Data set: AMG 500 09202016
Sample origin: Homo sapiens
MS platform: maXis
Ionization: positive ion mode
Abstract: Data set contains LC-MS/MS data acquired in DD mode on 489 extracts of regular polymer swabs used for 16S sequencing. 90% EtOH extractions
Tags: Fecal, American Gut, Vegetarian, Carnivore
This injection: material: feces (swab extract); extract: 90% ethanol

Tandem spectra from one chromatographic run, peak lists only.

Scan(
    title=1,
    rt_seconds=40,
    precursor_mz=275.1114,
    mz=np.array([275.111, 217.102, 229.064, 233.022, 162.962, 130.067, 134.100, 220.124, 233.999, 194.944, 133.085, 191.096, 127.043, 257.105]),
    y=np.array([100, 5, 5, 5, 4, 4, 4, 3, 3, 3, 3, 3, 3, 3])
)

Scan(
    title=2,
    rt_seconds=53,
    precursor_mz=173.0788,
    mz=np.array([173.079, 150.014, 84.960, 127.076, 149.942, 90.949, 164.976, 156.101, 131.959, 99.008, 97.008, 104.010, 126.125, 132.006]),
    y=np.array([100, 24, 22, 20, 15, 12, 10, 10, 9, 9, 8, 8, 8, 8])
)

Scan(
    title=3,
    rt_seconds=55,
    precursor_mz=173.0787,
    mz=np.array([173.080, 150.016, 84.960, 141.021, 117.090, 164.081, 143.997, 149.943, 155.061, 149.971, 131.953, 167.972, 114.090, 90.902]),
    y=np.array([100, 25, 22, 11, 11, 10, 10, 10, 10, 9, 8, 7, 6, 6])
)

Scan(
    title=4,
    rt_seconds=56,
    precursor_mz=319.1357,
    mz=np.array([319.138, 151.976, 179.125, 250.119, 303.131, 152.945, 211.092, 212.982, 299.241, 197.076, 198.004, 295.010, 317.253, 278.089]),
    y=np.array([100, 13, 9, 8, 7, 7, 7, 7, 7, 7, 7, 7, 7, 6])
)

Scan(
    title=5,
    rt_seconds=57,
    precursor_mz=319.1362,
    mz=np.array([319.138, 303.147, 290.047, 317.118, 185.892, 87.046, 95.089, 152.070, 216.065, 179.904, 163.021, 257.096, 84.958, 182.086]),
    y=np.array([100, 18, 13, 13, 13, 12, 12, 12, 11, 10, 10, 10, 9, 9])
)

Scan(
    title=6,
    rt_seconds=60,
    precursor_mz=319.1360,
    mz=np.array([319.134, 317.123, 133.084, 207.012, 248.934, 317.058, 300.875, 316.932, 141.124, 236.883, 128.005, 286.060, 139.992, 216.974]),
    y=np.array([100, 18, 18, 17, 14, 13, 12, 12, 12, 11, 11, 11, 10, 10])
)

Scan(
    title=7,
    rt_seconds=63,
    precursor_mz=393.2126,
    mz=np.array([393.209, 347.184, 242.060, 172.997, 251.123, 323.145, 281.174, 376.957, 197.081, 325.161, 260.990, 285.025, 365.197, 140.111]),
    y=np.array([100, 12, 8, 7, 7, 7, 6, 6, 6, 6, 5, 5, 5, 5])
)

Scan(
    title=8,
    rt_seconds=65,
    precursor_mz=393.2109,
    mz=np.array([393.214, 347.182, 329.178, 348.186, 151.100, 222.013, 279.086, 149.029, 277.088, 330.204, 391.224, 116.962, 138.987, 264.941]),
    y=np.array([100, 18, 11, 8, 7, 6, 6, 6, 6, 5, 5, 5, 5, 5])
)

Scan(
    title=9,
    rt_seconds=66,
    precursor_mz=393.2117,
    mz=np.array([393.210, 347.182, 254.088, 331.223, 361.294, 321.874, 305.147, 325.157, 241.978, 164.113, 109.050, 391.024, 114.948, 149.018]),
    y=np.array([100, 17, 6, 6, 5, 5, 5, 5, 5, 5, 4, 4, 4, 4])
)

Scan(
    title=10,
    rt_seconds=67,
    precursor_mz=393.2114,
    mz=np.array([393.210, 365.202, 347.191, 128.116, 382.340, 85.101, 195.048, 204.903, 367.176, 220.127, 140.996, 230.892, 325.145, 132.986]),
    y=np.array([100, 12, 8, 6, 6, 6, 6, 6, 5, 5, 5, 5, 5, 5])
)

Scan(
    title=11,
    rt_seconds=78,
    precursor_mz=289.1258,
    mz=np.array([289.128, 264.920, 166.082, 227.094, 249.185, 263.308, 243.060, 96.048, 225.125, 147.052, 217.037, 268.981, 287.137, 166.970]),
    y=np.array([100, 18, 11, 11, 11, 10, 10, 10, 9, 9, 9, 9, 9, 9])
)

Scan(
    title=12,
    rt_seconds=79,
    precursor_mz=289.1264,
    mz=np.array([146.907, 146.998, 185.133, 125.099, 220.921, 190.126, 204.991, 152.067, 183.061, 153.070, 213.116, 263.902, 157.054, 268.906]),
    y=np.array([100, 88, 82, 71, 69, 63, 61, 59, 59, 57, 53, 51, 47, 47])
)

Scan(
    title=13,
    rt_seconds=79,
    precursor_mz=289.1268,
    mz=np.array([289.128, 287.152, 178.863, 285.237, 246.120, 276.052, 222.032, 250.935, 137.017, 149.135, 218.087, 272.168, 150.936, 165.127]),
    y=np.array([100, 11, 9, 8, 6, 6, 6, 6, 5, 5, 5, 5, 5, 5])
)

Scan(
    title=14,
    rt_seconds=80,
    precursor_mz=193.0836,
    mz=np.array([193.086, 138.068, 181.951, 135.043, 163.939, 101.058, 168.016, 174.962, 107.049]),
    y=np.array([100, 21, 21, 19, 16, 13, 7, 7, 5])
)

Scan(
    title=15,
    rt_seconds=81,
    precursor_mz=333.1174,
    mz=np.array([333.117, 275.113, 233.069, 152.065, 308.985, 295.188, 227.037, 189.878, 259.046, 159.015, 313.043, 294.912, 329.151, 300.344]),
    y=np.array([100, 31, 16, 15, 14, 14, 13, 12, 12, 10, 10, 10, 8, 6])
)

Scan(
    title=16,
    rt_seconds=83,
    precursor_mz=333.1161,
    mz=np.array([333.116, 266.898, 269.132, 308.924, 192.080, 193.088, 165.072, 331.139, 133.084, 308.957, 241.097, 255.116, 295.015, 167.074]),
    y=np.array([100, 11, 11, 11, 10, 10, 10, 10, 9, 9, 9, 9, 9, 8])
)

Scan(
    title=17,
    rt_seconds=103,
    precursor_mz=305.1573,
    mz=np.array([305.154, 303.141, 224.083, 236.037, 268.860, 277.178, 213.107, 245.018, 281.869, 155.108, 156.083, 179.879, 219.993, 219.948]),
    y=np.array([100, 52, 16, 12, 9, 9, 8, 8, 8, 8, 8, 8, 8, 8])
)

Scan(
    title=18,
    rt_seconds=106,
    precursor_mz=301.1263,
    mz=np.array([301.126, 256.123, 155.124, 190.170, 83.086, 188.024, 273.066, 283.177, 237.163, 299.255, 276.265, 263.907, 253.061, 236.032]),
    y=np.array([100, 21, 20, 20, 19, 19, 15, 15, 14, 13, 12, 11, 11, 9])
)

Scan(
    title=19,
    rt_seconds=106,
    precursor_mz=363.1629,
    mz=np.array([363.159, 346.127, 195.122, 321.656, 146.974, 305.161, 146.058, 227.205, 361.146, 174.000, 251.078, 171.146, 337.205, 138.989]),
    y=np.array([100, 18, 15, 15, 15, 14, 14, 14, 14, 13, 13, 12, 12, 11])
)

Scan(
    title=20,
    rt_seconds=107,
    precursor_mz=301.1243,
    mz=np.array([301.127, 133.084, 283.183, 250.898, 278.968, 178.042, 269.180, 286.081, 146.992, 191.089, 237.224, 249.020, 89.058, 177.110]),
    y=np.array([100, 23, 23, 18, 13, 13, 13, 13, 13, 12, 12, 11, 11, 10])
)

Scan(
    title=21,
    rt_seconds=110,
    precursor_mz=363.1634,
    mz=np.array([363.165, 337.211, 164.022, 339.227, 320.135, 181.044, 144.931, 189.112, 233.035, 265.078, 191.080, 318.894, 81.070, 221.133]),
    y=np.array([100, 35, 22, 20, 19, 18, 16, 16, 16, 16, 16, 15, 15, 15])
)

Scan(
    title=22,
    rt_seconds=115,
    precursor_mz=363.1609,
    mz=np.array([363.163, 222.997, 179.004, 336.874, 301.142, 225.138, 158.966, 337.080, 261.858, 344.146, 342.054, 326.122, 339.224, 167.076]),
    y=np.array([100, 18, 17, 14, 14, 14, 13, 13, 12, 12, 11, 11, 11, 10])
)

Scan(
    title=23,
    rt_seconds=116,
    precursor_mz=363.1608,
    mz=np.array([363.162, 305.153, 330.976, 217.078, 227.080, 248.838, 157.075, 228.929, 236.102, 339.034, 165.007, 288.142, 272.889, 273.151]),
    y=np.array([100, 24, 20, 10, 9, 9, 9, 8, 8, 8, 7, 7, 7, 7])
)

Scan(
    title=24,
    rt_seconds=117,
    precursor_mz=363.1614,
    mz=np.array([363.164, 305.860, 97.106, 361.143, 171.029, 291.028, 342.347, 356.997, 300.982, 213.114, 324.935, 167.143, 345.182, 248.897]),
    y=np.array([100, 16, 16, 13, 13, 9, 9, 9, 8, 8, 8, 7, 7, 7])
)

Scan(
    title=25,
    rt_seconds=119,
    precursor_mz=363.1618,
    mz=np.array([363.162, 330.830, 361.143, 177.108, 161.060, 111.041, 181.066, 81.071, 164.039, 95.975, 227.110, 207.881, 246.044, 261.150]),
    y=np.array([100, 12, 12, 11, 10, 9, 9, 9, 8, 8, 7, 6, 6, 6])
)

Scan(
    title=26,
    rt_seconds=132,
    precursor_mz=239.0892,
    mz=np.array([239.090, 197.137, 176.047, 186.937, 143.976, 237.178, 221.983, 89.061, 179.073, 131.973, 204.861, 175.124]),
    y=np.array([100, 11, 11, 10, 9, 9, 8, 6, 6, 6, 6, 4])
)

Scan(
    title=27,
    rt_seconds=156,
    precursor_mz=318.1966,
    mz=np.array([89.060, 133.086, 80.056, 124.082, 102.068, 177.112, 155.102, 87.046, 111.073, 90.063, 146.095, 134.091, 221.138, 175.100]),
    y=np.array([100, 62, 25, 22, 19, 18, 7, 7, 6, 5, 5, 5, 3, 3])
)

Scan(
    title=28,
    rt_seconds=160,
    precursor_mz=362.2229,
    mz=np.array([89.061, 133.086, 102.069, 80.053, 111.073, 146.094, 134.090, 177.109, 124.079, 168.105, 155.099, 360.122, 90.065, 81.069]),
    y=np.array([100, 60, 16, 11, 10, 10, 9, 7, 7, 6, 6, 6, 5, 5])
)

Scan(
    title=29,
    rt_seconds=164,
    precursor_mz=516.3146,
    mz=np.array([89.060, 133.086, 177.112, 87.045, 102.068, 155.098, 124.081, 146.094, 80.055, 175.097, 221.138, 168.109, 166.090, 513.271]),
    y=np.array([100, 79, 43, 27, 20, 19, 18, 13, 10, 10, 9, 8, 7, 5])
)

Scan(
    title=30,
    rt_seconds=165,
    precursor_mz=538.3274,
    mz=np.array([89.060, 133.086, 177.112, 155.100, 102.068, 87.045, 124.081, 80.056, 221.140, 146.095, 90.064, 199.128, 131.087, 175.097]),
    y=np.array([100, 79, 44, 22, 21, 20, 15, 14, 9, 8, 6, 6, 4, 4])
)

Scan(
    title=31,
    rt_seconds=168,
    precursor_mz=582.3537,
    mz=np.array([89.060, 133.086, 177.113, 155.097, 102.067, 579.333, 124.082, 87.046, 221.137, 80.055, 168.106, 146.094, 131.070, 199.127]),
    y=np.array([100, 93, 36, 17, 16, 14, 13, 12, 10, 10, 8, 8, 8, 6])
)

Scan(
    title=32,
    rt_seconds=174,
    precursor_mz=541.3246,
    mz=np.array([215.128, 89.061, 133.087, 303.180, 177.112, 216.133, 259.158, 347.204, 523.309, 197.114, 97.101, 102.069, 125.094, 87.047]),
    y=np.array([100, 35, 32, 21, 15, 13, 12, 10, 7, 6, 6, 4, 4, 4])
)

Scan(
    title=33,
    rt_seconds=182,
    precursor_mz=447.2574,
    mz=np.array([447.257, 430.331, 431.334, 128.070, 161.132, 428.313, 273.221, 100.078, 156.101, 178.121, 133.088, 429.321, 140.107, 89.061]),
    y=np.array([100, 73, 15, 7, 7, 6, 4, 3, 3, 3, 3, 3, 2, 2])
)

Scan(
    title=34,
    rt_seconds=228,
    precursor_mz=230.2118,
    mz=np.array([230.214, 202.216, 212.203, 184.204, 85.100, 203.144, 123.114, 119.084, 123.076, 213.034, 212.006]),
    y=np.array([100, 33, 19, 18, 9, 8, 7, 7, 7, 5, 4])
)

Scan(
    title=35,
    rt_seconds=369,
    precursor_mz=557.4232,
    mz=np.array([557.423, 319.168, 499.411, 275.138, 284.296, 500.412, 283.296, 227.226, 320.172, 171.157, 261.152, 315.332, 301.150, 245.253]),
    y=np.array([100, 6, 4, 3, 2, 1, 1, 1, 1, 1, 1, 1, 1, 1])
)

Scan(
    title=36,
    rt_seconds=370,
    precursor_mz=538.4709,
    mz=np.array([283.284, 284.287, 521.442, 133.096, 89.067, 285.292, 177.128, 538.470, 283.198]),
    y=np.array([100, 16, 4, 3, 2, 2, 1, 1, 1])
)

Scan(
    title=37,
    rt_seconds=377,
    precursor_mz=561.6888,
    mz=np.array([561.689, 95.120, 81.099, 543.671, 109.140, 83.116, 123.160, 133.148, 107.124, 89.092, 133.132, 544.678, 525.655, 173.196]),
    y=np.array([100, 9, 9, 7, 5, 3, 3, 3, 3, 3, 3, 3, 2, 2])
)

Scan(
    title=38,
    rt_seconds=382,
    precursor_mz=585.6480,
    mz=np.array([585.649, 583.629, 413.427, 89.099, 133.143, 177.186, 199.254, 441.468, 144.136, 172.207, 171.211, 121.153, 201.258, 117.140]),
    y=np.array([100, 6, 2, 2, 2, 1, 1, 1, 1, 1, 1, 1, 1, 1])
)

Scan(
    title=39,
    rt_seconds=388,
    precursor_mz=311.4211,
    mz=np.array([83.119, 121.151, 81.103, 95.124, 111.128, 107.129, 123.165, 125.148, 97.104, 149.190, 135.169, 93.110, 139.170, 163.215]),
    y=np.array([100, 64, 56, 53, 42, 38, 34, 30, 29, 28, 24, 21, 17, 15])
)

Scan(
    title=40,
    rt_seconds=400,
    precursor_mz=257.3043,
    mz=np.array([257.305, 89.080, 163.185, 85.121, 83.106, 215.244, 103.098, 93.092, 101.083, 121.126, 85.081, 201.233, 139.125, 149.164]),
    y=np.array([100, 29, 20, 20, 18, 15, 13, 11, 10, 9, 8, 7, 7, 7])
)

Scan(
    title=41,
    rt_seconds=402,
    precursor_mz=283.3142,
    mz=np.array([283.312, 247.284, 83.101, 134.120, 153.156, 121.123, 149.160, 97.118, 85.118, 81.086, 95.103, 93.089, 177.195, 163.180]),
    y=np.array([100, 59, 57, 54, 52, 46, 45, 44, 43, 41, 41, 36, 35, 34])
)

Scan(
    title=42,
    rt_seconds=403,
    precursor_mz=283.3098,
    mz=np.array([83.100, 139.133, 125.119, 247.282, 95.102, 153.155, 134.119, 97.118, 135.140, 107.103, 123.138, 149.159, 283.308, 191.212]),
    y=np.array([100, 62, 55, 55, 51, 47, 46, 46, 36, 34, 32, 31, 30, 27])
)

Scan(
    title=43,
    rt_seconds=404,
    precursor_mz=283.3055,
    mz=np.array([247.279, 97.115, 265.293, 83.098, 139.133, 153.152, 125.115, 81.084, 134.114, 95.101, 195.204, 121.121, 149.156, 177.191]),
    y=np.array([100, 73, 70, 59, 48, 48, 47, 44, 42, 40, 39, 36, 35, 34])
)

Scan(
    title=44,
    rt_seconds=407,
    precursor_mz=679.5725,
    mz=np.array([227.225, 171.156, 311.328, 228.229, 172.160, 312.331, 89.070, 133.100, 676.522, 199.191, 177.130, 677.516, 255.258, 143.121]),
    y=np.array([100, 96, 60, 14, 11, 10, 5, 4, 3, 3, 2, 2, 2, 2])
)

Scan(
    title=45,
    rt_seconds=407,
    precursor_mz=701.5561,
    mz=np.array([701.557, 311.328, 312.333, 227.225, 698.614, 171.155, 228.228, 133.100, 89.071, 699.617, 172.159, 501.356, 557.427, 638.552]),
    y=np.array([100, 24, 7, 4, 3, 3, 2, 2, 2, 1, 1, 1, 1, 1])
)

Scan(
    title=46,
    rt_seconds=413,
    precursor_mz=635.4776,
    mz=np.array([227.202, 171.139, 311.297, 228.205, 172.142, 312.300, 255.235, 199.172, 143.108, 133.086, 89.060]),
    y=np.array([100, 94, 26, 13, 9, 4, 3, 2, 1, 1, 1])
)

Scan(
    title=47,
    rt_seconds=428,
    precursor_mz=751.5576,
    mz=np.array([227.201, 199.169, 228.204, 200.173, 748.528, 747.520, 243.194, 255.232, 271.225, 229.204, 201.174]),
    y=np.array([100, 96, 15, 12, 2, 1, 1, 1, 1, 1, 1])
)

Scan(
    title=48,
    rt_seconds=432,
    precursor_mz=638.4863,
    mz=np.array([311.295, 312.298, 638.482, 87.044, 133.085, 227.198, 171.139, 313.301, 593.467, 228.203, 177.114, 443.366]),
    y=np.array([100, 18, 11, 9, 5, 3, 2, 2, 2, 1, 1, 1])
)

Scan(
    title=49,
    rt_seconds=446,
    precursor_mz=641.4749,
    mz=np.array([641.475, 339.334, 340.336, 227.206, 312.306, 228.211, 311.301, 638.541, 199.174, 133.089, 639.461, 469.320, 621.505]),
    y=np.array([100, 7, 2, 2, 1, 1, 1, 1, 1, 1, 1, 1, 1])
)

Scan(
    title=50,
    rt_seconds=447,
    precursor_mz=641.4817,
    mz=np.array([641.481, 339.337, 311.312, 227.211, 469.330, 441.301, 199.176, 228.211, 340.339]),
    y=np.array([100, 3, 1, 1, 1, 1, 1, 1, 1])
)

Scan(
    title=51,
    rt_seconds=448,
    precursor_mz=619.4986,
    mz=np.array([199.176, 227.208, 339.337, 228.211, 200.179, 255.239, 171.143, 340.340, 95.089, 311.304, 229.213, 616.466, 89.063]),
    y=np.array([100, 97, 25, 14, 9, 7, 6, 5, 3, 2, 2, 1, 1])
)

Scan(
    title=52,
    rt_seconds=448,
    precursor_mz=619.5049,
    mz=np.array([199.178, 227.210, 255.243, 171.146, 339.339, 228.214, 200.182, 256.246, 340.344, 172.149]),
    y=np.array([100, 99, 19, 19, 15, 13, 9, 4, 3, 2])
)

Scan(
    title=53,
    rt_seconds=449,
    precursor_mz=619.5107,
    mz=np.array([199.179, 227.212, 255.245, 171.147, 228.216, 200.184, 339.342, 256.249, 172.151, 340.347, 95.091, 85.106, 127.119, 201.182]),
    y=np.array([100, 89, 49, 48, 11, 11, 9, 8, 4, 2, 2, 1, 1, 1])
)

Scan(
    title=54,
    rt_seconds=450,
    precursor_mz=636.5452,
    mz=np.array([171.148, 255.248, 227.215, 199.182, 636.542, 200.187, 172.152, 256.248, 339.345, 311.313, 228.218, 312.315, 177.127, 81.076]),
    y=np.array([100, 87, 83, 70, 28, 13, 12, 10, 9, 9, 9, 6, 5, 5])
)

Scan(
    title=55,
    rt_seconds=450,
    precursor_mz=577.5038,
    mz=np.array([339.346, 340.350, 311.314, 133.093, 312.316, 89.064, 341.355, 227.221, 81.076, 107.092]),
    y=np.array([100, 20, 10, 7, 3, 3, 3, 2, 2, 2])
)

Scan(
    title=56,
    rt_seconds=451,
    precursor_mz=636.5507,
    mz=np.array([171.150, 255.250, 199.183, 227.216, 311.317, 636.551, 256.253, 228.221, 172.154, 200.185, 339.349, 413.276, 109.110, 312.318]),
    y=np.array([100, 95, 40, 38, 23, 22, 19, 13, 9, 9, 9, 6, 6, 5])
)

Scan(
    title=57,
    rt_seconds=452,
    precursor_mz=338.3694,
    mz=np.array([338.370, 321.342, 303.330, 83.094, 97.109, 114.100, 322.346, 111.127, 95.094, 100.085, 135.128, 184.186, 149.145, 254.272]),
    y=np.array([100, 35, 18, 14, 11, 10, 9, 9, 9, 8, 8, 7, 6, 6])
)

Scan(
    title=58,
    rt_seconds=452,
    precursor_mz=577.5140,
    mz=np.array([339.352, 340.355, 311.320, 227.216, 199.186, 312.323, 89.066, 339.301, 341.364, 83.095, 95.094, 81.079, 255.256, 177.124]),
    y=np.array([100, 28, 17, 9, 8, 7, 4, 3, 3, 3, 2, 2, 2, 2])
)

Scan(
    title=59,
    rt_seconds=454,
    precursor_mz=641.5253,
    mz=np.array([641.523, 311.330, 228.226, 161.146, 399.447, 151.160, 227.225, 83.098, 312.322, 133.114, 109.112, 165.176, 245.720, 115.089]),
    y=np.array([100, 4, 4, 3, 3, 3, 3, 2, 2, 2, 2, 2, 2, 2])
)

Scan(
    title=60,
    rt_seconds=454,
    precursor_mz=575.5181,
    mz=np.array([199.192, 227.226, 228.230, 200.194, 339.364, 171.157, 255.260, 95.096, 229.234, 201.196, 311.338, 109.116, 85.112, 572.509]),
    y=np.array([100, 97, 12, 10, 5, 4, 4, 3, 2, 1, 1, 1, 1, 1])
)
